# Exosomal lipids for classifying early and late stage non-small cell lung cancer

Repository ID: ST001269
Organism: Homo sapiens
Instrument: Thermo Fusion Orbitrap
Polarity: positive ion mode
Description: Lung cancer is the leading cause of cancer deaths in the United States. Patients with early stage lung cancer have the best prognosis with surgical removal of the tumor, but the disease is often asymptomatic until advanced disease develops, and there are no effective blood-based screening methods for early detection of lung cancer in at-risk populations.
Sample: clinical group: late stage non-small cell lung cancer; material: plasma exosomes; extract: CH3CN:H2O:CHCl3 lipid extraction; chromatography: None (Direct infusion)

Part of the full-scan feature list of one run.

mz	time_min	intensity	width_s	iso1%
875.710	0.87	6.4e4	75	-
836.617	0.87	5.1e4	48	-
730.538	0.96	4.1e4	38	-
339.345	1.05	5.2e6	59	11
360.324	1.05	4.3e6	70	23
697.658	1.05	1.1e6	27	40
355.368	1.05	8.7e5	59	19
321.315	1.05	4.7e5	59	-
310.310	1.05	4.5e5	48	-
366.373	1.05	2.9e5	65	-
256.263	1.05	2.1e5	54	-
312.326	1.05	1.4e5	32	-
1009.912	1.05	1.2e5	48	-
995.986	1.05	1.1e5	54	72
987.930	1.05	1.0e5	70	-
1017.968	1.05	8.7e4	70	-
1245.107	1.14	8.3e4	81	-
338.345	1.14	6.4e4	32	-
725.557	1.14	5.0e4	32	-
636.556	1.14	4.2e4	108	-
903.820	1.23	1.6e6	54	-
546.365	1.23	6.5e4	59	-
788.672	1.23	5.3e4	102	-
678.453	1.23	4.8e4	54	-
668.870	1.32	1.0e5	140	-
628.859	1.32	6.3e4	118	-
535.606	1.32	6.3e4	43	-
1196.824	1.32	5.5e4	75	-
257.247	1.32	4.8e4	86	-
883.773	1.32	4.5e4	59	-
436.870	1.41	8.7e4	151	-
381.311	1.41	5.6e4	97	-
739.650	1.41	4.9e4	92	-
1244.094	1.41	4.7e4	38	-
832.583	1.67	4.6e4	38	-
429.089	1.76	5.9e4	102	-
818.723	1.76	5.8e4	135	-
231.159	1.76	5.3e4	48	-
376.319	1.85	6.8e4	59	-
605.736	1.85	6.4e4	129	-
898.798	1.85	5.2e4	97	-
611.184	1.85	5.0e4	48	-
722.472	1.85	4.8e4	70	-
601.192	1.85	4.3e4	54	-
737.167	1.94	4.1e4	38	-
226.951	2.03	1.1e6	199	-
430.914	2.03	8.6e5	172	7
498.901	2.03	8.3e5	172	-
362.926	2.03	5.5e5	172	-
608.877	2.03	1.3e5	183	-
1212.723	2.03	9.0e4	27	-
796.622	2.03	5.3e4	38	-
702.864	2.12	4.8e5	172	-
709.136	2.12	7.9e4	135	-
974.813	2.12	7.4e4	140	-
573.161	2.12	7.2e4	151	-
848.539	2.12	6.0e4	140	-
828.809	2.12	5.2e4	65	-
634.876	2.21	7.5e5	167	11
926.817	2.21	9.0e4	59	-
736.857	2.21	7.3e4	135	-
447.117	2.21	6.3e4	145	-
535.606	2.21	6.2e4	70	-
682.640	2.21	4.0e4	70	-
409.312	2.21	4.0e4	38	-
676.864	2.30	9.0e4	161	-
560.872	2.30	8.0e4	151	-
804.845	2.30	6.4e4	124	-
777.123	2.30	5.5e4	102	-
424.897	2.30	5.2e4	81	-
905.757	2.39	5.0e5	59	-
352.160	2.39	5.0e4	48	-
929.757	2.39	4.8e4	102	-
186.149	2.39	4.7e4	59	-
848.770	2.48	5.0e5	86	-
649.762	2.57	4.9e4	43	-
600.882	2.75	9.2e4	124	-
472.902	2.75	8.5e4	156	-
651.866	2.75	6.4e4	70	-
447.904	2.75	6.2e4	102	-
352.898	2.75	5.2e4	27	-
566.889	2.84	9.9e5	167	9
540.889	2.84	1.1e5	161	-
583.879	2.84	6.8e4	135	-
708.820	2.84	6.1e4	140	-
669.180	2.93	6.1e4	129	-
219.174	3.02	6.0e6	70	-
386.326	3.02	5.5e4	48	-
707.795	3.02	4.7e4	59	-
499.905	3.11	7.2e4	156	-
465.218	3.11	6.7e4	118	-
492.884	3.11	6.6e4	124	-
558.857	3.20	6.6e4	54	-
214.180	3.20	6.4e4	156	-
328.357	3.20	5.8e4	75	-
216.159	3.29	5.7e4	151	-
601.192	3.29	5.3e4	38	-
903.820	3.38	1.8e6	97	-
566.570	3.38	8.0e4	38	-
301.211	3.47	8.1e4	183	-
